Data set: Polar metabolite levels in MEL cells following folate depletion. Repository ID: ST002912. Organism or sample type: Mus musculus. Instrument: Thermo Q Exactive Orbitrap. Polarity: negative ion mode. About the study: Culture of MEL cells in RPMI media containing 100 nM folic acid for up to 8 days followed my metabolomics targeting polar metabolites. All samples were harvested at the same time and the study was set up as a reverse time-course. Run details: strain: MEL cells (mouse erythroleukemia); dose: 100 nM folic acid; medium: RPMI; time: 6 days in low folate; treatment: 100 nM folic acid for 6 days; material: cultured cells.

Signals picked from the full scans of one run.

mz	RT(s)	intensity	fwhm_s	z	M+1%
116.967	1195	6.1e4	31	-	-
836.543	1195	6.0e4	12	-	-
236.846	1195	5.7e4	19	-	-
560.713	1195	5.1e4	23	-	-
179.930	1195	5.0e4	32	-	-
716.602	1195	4.6e4	20	-	-
194.937	1195	4.6e4	29	-	-
390.806	1195	4.5e4	25	-	-
214.937	1195	4.4e4	23	-	-
158.938	1195	4.2e4	47	-	-
236.959	1195	4.1e4	25	-	-
655.635	1195	4.0e4	28	-	-
774.605	1195	3.8e4	12	-	-
135.946	1195	3.4e4	31	-	-
753.564	1195	3.3e4	12	-	-
94.030	1195	2.8e4	10	-	-
135.057	1195	2.5e4	40	-	-
72.987	1195	2.5e4	26	-	-
177.932	1197	3.4e5	26	-	-
614.644	1197	2.1e5	19	1	18
650.602	1197	2.0e5	19	-	-
674.648	1197	1.8e5	19	-	-
568.654	1197	1.3e5	20	-	-
440.771	1197	1.2e5	19	-	-
115.976	1197	1.0e5	32	-	-
360.863	1197	1.0e5	23	-	-
570.653	1197	9.5e4	14	-	-
116.926	1197	9.1e4	29	-	-
252.893	1197	8.9e4	14	-	-
434.796	1197	6.1e4	20	-	-
834.542	1197	5.1e4	25	-	-
692.593	1197	5.0e4	19	-	-
546.674	1197	4.4e4	20	-	-
472.752	1197	4.4e4	32	-	-
452.765	1197	3.7e4	10	-	-
236.741	1197	3.2e4	23	-	-
223.889	1197	3.1e4	29	-	-
578.687	1197	3.0e4	19	-	-
157.941	1197	2.9e4	28	-	-
254.872	1198	4.5e5	23	-	-
